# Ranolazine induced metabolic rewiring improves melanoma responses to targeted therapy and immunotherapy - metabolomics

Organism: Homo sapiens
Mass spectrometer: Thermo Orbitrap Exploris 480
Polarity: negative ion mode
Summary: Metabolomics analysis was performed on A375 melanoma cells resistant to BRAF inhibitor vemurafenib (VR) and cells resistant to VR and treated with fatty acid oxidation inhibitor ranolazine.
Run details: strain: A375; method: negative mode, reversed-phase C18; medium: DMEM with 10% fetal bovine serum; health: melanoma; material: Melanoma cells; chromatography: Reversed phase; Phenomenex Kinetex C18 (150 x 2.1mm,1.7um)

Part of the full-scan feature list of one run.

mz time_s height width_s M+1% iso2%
419.329 139 6.8e4 3 - -
243.124 139 6.5e4 2 - -
256.997 139 6.2e4 2 - -
355.249 139 1.8e5 3 - -
117.056 139 7.0e4 2 - -
401.255 139 6.6e4 2 - -
143.035 139 6.1e4 2 - -
463.274 139 5.2e4 4 - -
119.947 140 1.5e5 16 - -
371.280 140 8.5e4 5 - -
422.258 140 7.0e4 6 - -
413.291 140 6.4e4 2 - -
552.273 140 1.5e5 2 - -
114.020 140 1.2e5 43 - -
513.238 140 1.1e5 4 - -
758.579 140 2.9e5 4 47 -
429.213 140 2.1e5 2 - -
831.503 140 1.5e5 6 - -
832.511 140 1.5e5 8 - -
355.285 140 1.1e5 2 - -
861.550 140 4.5e5 8 - -
869.517 140 4.1e5 2 46 -
314.242 140 2.9e5 2 - -
877.581 140 2.4e5 6 - -
464.315 140 2.2e5 6 - -
526.203 140 2.1e5 10 - -
585.529 140 1.7e5 5 - -
97.328 140 1.7e5 2 - -
903.597 140 1.6e5 5 - -
611.330 140 1.6e5 4 - -
375.309 140 1.4e5 5 - -
743.487 140 1.4e5 3 - -
734.534 140 1.4e5 5 - -
744.563 140 1.4e5 6 53 -
129.976 140 1.3e5 11 - -
461.203 140 1.3e5 5 - -
674.485 140 1.2e5 4 - -
816.493 140 9.4e4 2 - -
598.370 140 9.0e4 5 - -
405.268 140 8.8e4 3 - -
99.009 140 8.7e4 1 - -
589.469 140 8.3e4 5 - -
521.220 140 8.0e4 4 - -
266.151 140 7.9e4 1 - -
659.466 140 7.8e4 2 - -
273.135 140 7.2e4 8 - -
287.114 140 6.6e4 2 - -
901.580 140 6.4e4 2 - -
393.286 140 6.2e4 2 - -
259.013 140 6.2e4 6 - -
213.150 140 5.9e4 2 - -
257.140 140 5.7e4 3 - -
389.341 140 5.1e4 2 - -
297.244 141 6.9e5 2 18 -
614.358 141 3.9e5 11 - -
611.384 141 2.2e5 13 41 -
627.539 141 1.0e5 2 - -
699.497 141 9.9e4 10 - -
455.277 141 9.2e4 2 - -
301.238 141 8.9e4 2 - -
395.239 141 8.8e4 9 - -
643.534 141 8.4e4 2 - -
515.450 141 5.2e5 2 40 -
227.399 141 4.8e5 5 - -
409.273 141 3.0e5 2 - -
319.213 141 2.8e5 1 - -
491.359 141 2.2e5 2 - -
309.184 141 1.2e5 1 - -
134.865 141 1.1e5 2 - -
345.168 141 9.2e4 10 - -
85.029 141 7.8e4 6 - -
536.283 141 6.7e4 3 - -
133.992 141 6.3e4 1 - -
433.317 141 6.4e5 2 19 -
145.052 141 5.0e5 2 - -
419.302 141 3.9e5 2 - -
65.015 141 2.7e5 1 - -
131.036 141 2.6e5 1 - -
157.051 141 2.3e5 2 - -
97.328 141 1.5e5 3 - -
436.292 141 1.1e5 3 - -
253.217 141 6.4e4 3 - -
160.911 141 5.9e4 2 - -
525.201 141 4.2e5 14 - -
116.926 141 2.3e5 6 - -
526.294 141 1.7e5 3 - -
786.673 141 1.0e5 7 - -
561.438 141 9.5e4 10 - -
590.267 141 8.3e4 6 - -
904.601 141 7.7e4 4 - -
187.061 141 7.6e4 7 - -
92.928 141 7.2e4 9 - -
214.859 141 7.0e4 4 - -
97.947 141 5.8e4 1 - -
259.119 141 5.8e4 5 - -
308.198 141 5.6e4 2 - -
392.284 142 2.1e5 4 - -
423.074 142 1.4e5 1 - -
629.003 142 9.8e4 1 - -
398.258 142 9.5e4 7 - -
411.270 142 8.3e4 5 - -
896.538 142 7.4e4 2 - -
505.375 142 6.5e4 4 - -
127.040 142 6.2e4 4 - -
912.569 142 6.1e4 4 - -
679.546 142 5.6e4 3 - -
91.058 142 2.4e5 2 - -
149.010 142 8.4e4 1 - -
432.305 142 2.1e5 2 - -
283.228 142 2.1e5 5 - -
769.503 142 1.8e5 4 - -
91.170 142 1.2e5 2 - -
409.262 142 6.7e4 6 - -
106.041 143 4.2e5 1 - -
285.244 143 1.4e5 4 - -
415.270 143 6.1e4 4 - -
111.000 143 5.1e4 2 - -
705.572 143 1.0e5 6 - -
329.288 143 2.6e5 11 - -
255.197 143 1.4e5 2 - -
427.306 143 1.1e5 2 - -
413.291 143 8.5e4 1 - -
521.397 143 8.1e4 5 - -
670.300 143 7.6e4 2 - -
137.892 143 6.3e4 2 - -
419.329 143 5.9e4 3 - -
199.098 143 5.8e4 3 - -
445.337 143 5.1e4 3 - -
375.281 144 8.7e4 4 - -
369.265 144 7.3e4 2 - -
257.140 144 5.6e4 2 - -
539.326 144 5.5e4 2 - -
389.293 144 5.0e5 4 - -
327.254 144 2.3e5 2 - -
528.273 144 1.8e5 2 34 -
770.506 144 9.9e4 5 - -
618.485 144 9.4e4 8 - -
761.448 144 7.5e4 4 - -
311.259 144 1.5e5 2 - -
845.536 144 1.2e5 2 60 -
84.009 144 7.1e4 6 - -
417.286 144 6.6e5 3 - -
407.257 144 4.7e5 3 17 33
434.276 144 1.3e5 3 - -
413.231 144 6.7e4 4 - -
129.019 145 1.1e5 27 - -
367.285 145 9.6e4 1 - -
600.511 145 9.0e4 1 - -
98.171 145 3.9e5 1 - -
250.145 145 6.0e5 1 13 -
95.280 145 3.1e5 2 - -
315.254 145 1.9e5 2 - -
295.228 145 1.3e5 10 - -
166.994 145 1.2e5 22 - -
201.957 145 1.1e5 3 - -
159.068 145 5.4e5 1 - -
173.083 145 1.6e5 1 - -
185.083 145 1.3e5 1 - -
168.989 145 7.7e4 16 - -
598.370 145 5.5e4 2 - -
98.283 146 4.9e5 1 - -
65.015 146 3.8e5 1 - -
418.289 146 1.6e5 5 - -
299.223 146 1.2e5 2 - -
95.025 146 9.6e4 2 - -
119.035 146 9.3e4 5 - -
160.911 146 7.3e4 6 - -
297.280 146 6.1e4 2 - -
860.527 146 2.2e5 3 - -
95.392 146 1.2e5 2 - -
255.088 146 5.3e4 3 - -
795.518 146 5.3e5 4 45 13
98.394 146 1.5e5 3 - -
359.244 146 7.7e4 2 - -
220.886 146 7.2e4 2 - -
903.598 146 7.1e4 2 - -
279.127 146 6.0e4 2 - -
341.167 146 5.9e4 3 - -
277.184 146 5.5e4 4 - -
227.401 147 4.0e5 1 - -
309.174 147 7.3e4 21 - -
505.375 147 3.4e5 2 30 -
673.563 147 1.6e5 2 - -
607.443 147 1.3e5 1 - -
965.537 147 9.0e4 4 55 -
229.108 147 6.5e4 3 - -
127.040 147 5.8e4 2 - -
299.259 147 5.5e5 4 17 -
388.155 147 1.5e5 1 - -
281.174 147 1.2e5 1 - -
425.327 147 8.7e4 3 - -
180.034 147 3.5e5 16 - -
345.228 147 1.4e5 2 - -
307.200 147 6.4e4 5 - -
389.292 148 4.6e5 9 - -
317.197 148 4.2e5 2 19 -
719.487 148 3.7e5 2 45 -
331.213 148 3.1e5 2 18 -
463.291 148 9.1e4 2 - -
563.249 148 8.7e4 12 - -
439.247 148 8.5e4 2 - -
101.062 148 7.6e4 3 - -
449.276 148 7.5e4 5 - -
812.539 148 6.7e4 8 - -
680.478 148 6.7e4 4 - -
372.294 148 5.4e4 2 - -
303.181 148 5.6e5 2 21 -
557.333 148 7.7e4 2 - -
455.277 148 7.0e4 9 - -
241.072 148 5.3e4 5 - -
426.188 148 1.6e5 6 - -
403.270 148 1.0e5 5 - -
415.270 148 7.9e4 2 - -
126.965 148 7.7e4 8 - -
285.244 148 5.1e4 1 - -
289.166 148 5.8e5 2 26 -
129.092 148 9.5e4 2 - -
554.289 148 7.4e4 3 - -
786.673 148 5.1e4 5 - -
214.859 149 7.3e4 9 - -
470.286 149 6.8e4 1 - -
116.926 149 3.0e5 2 - -
671.466 149 7.4e4 5 - -
782.494 149 6.1e4 2 - -
137.892 149 5.3e4 2 - -
159.030 149 5.3e4 3 - -
895.534 149 1.6e5 3 57 -
98.283 149 1.1e5 2 - -
89.723 149 6.6e4 3 - -
275.150 150 5.8e5 2 12 -
555.481 150 1.0e5 1 - -
845.518 150 7.4e4 3 - -
389.336 150 7.0e4 7 - -
781.487 150 6.9e4 3 - -
227.093 150 6.6e4 3 - -
213.150 150 6.5e4 17 - -
538.377 150 6.0e4 3 - -
201.113 150 5.4e4 2 - -
419.151 150 5.0e4 2 - -
269.212 150 5.1e5 1 - -
225.186 150 3.6e5 2 - -
341.270 150 2.1e5 1 - -
367.272 150 8.6e4 2 - -
126.905 150 6.1e4 12 - -
158.912 150 5.6e4 4 - -
369.301 150 2.6e5 2 31 -
92.614 150 2.2e5 4 - -
143.108 150 1.5e5 5 - -
71.014 150 1.4e5 23 - -
248.080 150 1.4e5 8 - -
599.508 150 9.8e4 1 - -
92.725 150 8.9e4 4 - -
259.013 150 8.5e4 18 - -
257.103 150 8.3e4 4 - -
387.294 150 8.2e4 18 - -
179.056 150 7.6e4 2 - -
846.522 150 6.4e4 3 - -
84.009 150 6.4e4 14 - -
213.077 150 6.0e4 4 - -
285.244 150 5.9e4 2 - -
259.082 150 5.6e4 2 - -
110.976 150 5.4e4 3 - -
138.020 150 5.3e4 4 - -
143.991 150 1.7e5 6 - -
379.244 150 7.6e4 13 - -
261.134 151 6.5e5 2 - -
429.286 151 1.5e5 3 - -
219.175 151 1.4e5 3 - -
337.215 151 1.2e5 1 - -
103.040 151 1.0e5 3 - -
241.072 151 5.9e4 2 - -
100.004 151 5.5e4 6 - -
186.113 151 5.1e4 1 - -
271.228 151 3.9e5 2 - -
798.536 151 6.3e4 3 - -
182.989 151 1.7e5 3 - -
97.328 151 1.4e5 5 - -
196.028 151 1.2e5 19 - -
187.061 151 1.1e5 8 - -
598.370 151 8.9e4 4 - -
127.040 151 7.9e4 5 - -
740.524 151 6.6e4 5 - -
241.996 151 6.5e4 3 - -
344.271 151 6.4e4 5 - -
512.290 151 5.1e4 1 - -
771.518 152 6.2e5 4 46 14
543.481 152 4.2e5 2 - -
389.331 152 1.3e5 9 - -
201.906 152 1.2e5 3 - -
521.387 152 8.1e4 9 - -
255.088 152 6.2e4 2 - -
256.846 152 5.9e4 3 - -
513.365 152 5.4e4 2 - -
535.274 152 5.2e4 5 - -
564.344 152 5.9e5 4 39 11
171.139 152 2.1e5 3 - -
418.344 152 1.9e5 6 - -
390.329 152 8.0e4 7 - -
72.009 152 6.4e4 3 - -
93.824 152 5.5e4 17 - -
367.244 152 5.2e4 3 - -
125.900 152 5.2e4 2 - -
247.119 152 3.8e5 1 - -
301.217 152 1.6e5 2 - -
119.947 152 1.2e5 8 - -
342.173 152 9.6e4 1 - -
134.047 152 6.4e4 7 - -
915.521 152 5.3e4 3 - -
134.866 152 5.1e4 2 - -
129.976 153 9.0e4 10 - -
137.892 153 8.0e4 4 - -
445.336 153 6.1e4 3 - -
413.247 153 1.7e5 2 - -
438.294 153 9.6e4 2 - -
223.028 153 8.6e4 2 - -
539.326 153 7.7e4 6 - -
419.320 153 6.1e4 11 - -
239.060 153 3.1e5 2 - -
437.291 153 1.9e5 1 - -
375.309 153 1.1e5 5 - -
423.275 153 9.7e4 1 - -
201.077 153 7.7e4 22 - -
677.449 153 6.8e4 14 - -
116.035 153 5.2e4 5 - -
587.339 153 5.1e5 14 - -
533.352 153 3.5e5 33 - -
173.046 153 2.8e5 25 - -
442.266 153 8.3e4 5 - -
387.275 153 8.2e4 3 - -
397.332 153 7.3e4 2 - -
779.571 153 7.3e4 6 - -
228.205 153 6.1e4 5 - -
221.082 153 5.9e4 2 - -
271.119 153 5.8e4 12 - -
470.286 153 5.6e4 6 - -
311.259 153 5.1e4 4 - -
401.164 154 6.9e5 2 - -
397.255 154 4.5e5 8 - -
515.432 154 3.5e5 1 - -
194.049 154 2.4e5 9 - -
627.539 154 2.2e5 2 - -
461.203 154 1.7e5 2 - -
443.259 154 1.3e5 2 - -
168.034 154 1.2e5 2 - -
140.986 154 1.1e5 22 - -
585.510 154 1.0e5 1 - -
612.386 154 9.1e4 11 - -
680.478 154 8.7e4 18 - -
779.517 154 8.4e4 1 - -
450.297 154 7.6e4 11 - -
890.584 154 7.4e4 12 - -
585.362 154 7.3e4 4 - -
117.933 154 7.3e4 24 - -
179.056 154 7.1e4 5 - -
821.647 154 6.8e4 9 - -
279.127 154 6.3e4 6 - -
365.246 154 6.3e4 6 - -
295.228 154 6.0e4 5 - -
612.331 154 5.3e4 5 - -
89.024 154 4.3e5 19 - -
285.244 154 1.5e5 2 - -
381.260 154 8.9e4 18 - -
85.029 154 6.7e4 13 - -
538.377 154 6.4e4 1 - -
281.249 154 6.3e4 24 - -
242.176 154 5.4e4 4 - -
543.481 154 6.1e5 2 42 -
429.213 154 4.6e5 1 27 -
441.263 154 3.5e5 16 - -
797.534 154 2.0e5 4 47 -
589.336 154 2.0e5 7 42 -
867.540 154 1.5e5 3 32 -
383.317 154 1.1e5 2 - -
185.082 154 7.3e4 10 - -
315.145 154 5.0e4 3 - -
339.290 154 4.1e5 2 29 -
444.245 154 3.8e5 9 - -
785.670 154 1.4e5 3 - -
233.103 154 1.3e5 2 - -
705.571 154 1.1e5 2 - -
143.035 154 9.5e4 3 - -
115.076 154 8.9e4 3 - -
95.504 154 8.2e4 6 - -
256.846 154 7.8e4 3 - -
174.887 154 7.6e4 11 - -
590.268 154 7.2e4 10 - -
461.349 154 7.0e4 3 - -
495.318 154 6.3e4 9 - -
259.119 154 6.0e4 6 - -
134.897 154 5.4e4 8 - -
125.900 154 5.3e4 10 - -
277.184 154 5.2e4 4 - -
628.542 154 5.2e4 2 - -
512.290 154 5.0e4 5 - -
897.550 155 7.0e5 4 57 16
201.958 155 1.5e5 2 - -
187.098 155 1.3e5 5 - -
389.331 155 1.1e5 11 - -
614.563 155 1.0e5 9 - -
342.173 155 5.0e4 2 - -
